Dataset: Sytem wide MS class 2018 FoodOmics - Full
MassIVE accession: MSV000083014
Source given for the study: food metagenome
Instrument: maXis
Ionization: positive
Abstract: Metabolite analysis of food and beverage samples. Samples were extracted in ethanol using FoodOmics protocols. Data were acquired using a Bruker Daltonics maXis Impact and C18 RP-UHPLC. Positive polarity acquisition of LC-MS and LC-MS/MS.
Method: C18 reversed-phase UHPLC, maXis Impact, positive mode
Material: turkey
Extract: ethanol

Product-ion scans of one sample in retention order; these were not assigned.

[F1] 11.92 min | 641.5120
311.2933 1
641.5117 100

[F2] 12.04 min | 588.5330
587.5533 3
588.5325 100

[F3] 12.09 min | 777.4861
641.5135 100
642.5181 39
643.5180 10

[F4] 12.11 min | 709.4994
640.5660 11
641.5105 100
642.5129 42
643.5171 10

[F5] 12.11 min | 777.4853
640.5719 13
641.5106 100
642.5156 42
643.5183 11

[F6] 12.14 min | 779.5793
158.9643 5
181.0809 8
477.3489 6
499.3406 12
500.3423 5
599.5101 5
640.5631 14
641.5110 100
642.5159 41
643.5211 11
779.5814 77

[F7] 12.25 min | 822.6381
216.9231 4
226.9509 7
822.6407 100

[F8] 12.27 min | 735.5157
90.9789 7
226.9506 20
603.4960 4
666.5835 12
667.5274 100
668.5303 59
669.5353 9

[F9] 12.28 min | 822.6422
226.9517 5
667.5283 4
822.6443 100

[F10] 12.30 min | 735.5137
667.5276 100
668.5309 43
669.5358 10

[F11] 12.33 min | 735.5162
667.5284 100
668.5331 54
669.5359 12

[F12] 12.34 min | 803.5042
667.5285 100
668.5311 54
669.5328 11

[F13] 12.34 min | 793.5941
491.3731 4
513.3573 14
514.3651 4
599.5009 3
621.4879 5
667.5272 28
668.5312 13
793.5957 100

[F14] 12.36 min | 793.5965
195.0982 8
226.9529 3
491.3742 5
492.3772 3
513.3586 21
514.3612 6
599.5031 3
621.4907 6
622.4953 3
629.5133 3
655.5202 2
656.5312 3
667.5257 7
668.5386 5
793.5964 100

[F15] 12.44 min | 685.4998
90.9759 4
617.5108 100
618.5162 45
619.5181 9

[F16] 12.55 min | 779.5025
643.5297 100
644.5317 31
645.5302 12

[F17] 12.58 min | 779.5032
158.9635 5
643.5286 100
644.5298 49
645.5349 12

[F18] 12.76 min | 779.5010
501.3568 5
643.5275 100
644.5281 50
645.5346 11

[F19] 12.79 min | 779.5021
643.5283 100
644.5330 47
645.5348 12

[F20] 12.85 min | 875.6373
158.9622 6
226.9534 16
277.1402 29
595.3896 9
643.5272 5
806.6400 5
809.5875 6
873.6488 7
875.6382 100

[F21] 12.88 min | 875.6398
158.9650 6
226.9522 10
277.1421 30
595.3918 8
808.6669 5
875.6381 100

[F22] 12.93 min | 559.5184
226.9486 5
559.5176 100

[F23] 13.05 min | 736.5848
668.5964 100
669.5997 55
670.6019 10

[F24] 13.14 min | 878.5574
158.0786 7
206.0183 8
220.0358 10
260.0288 23
278.0396 7
279.2676 10
296.0504 60
463.2266 6
546.2518 13
575.5045 100
576.5084 41
602.5279 8
609.5325 14
703.4653 20
704.4713 11
808.4861 45
809.4949 17
878.5500 21

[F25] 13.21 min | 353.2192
124.0871 18
148.0862 46
149.0878 4
189.1120 5
230.1382 100
231.1467 9
254.1354 4
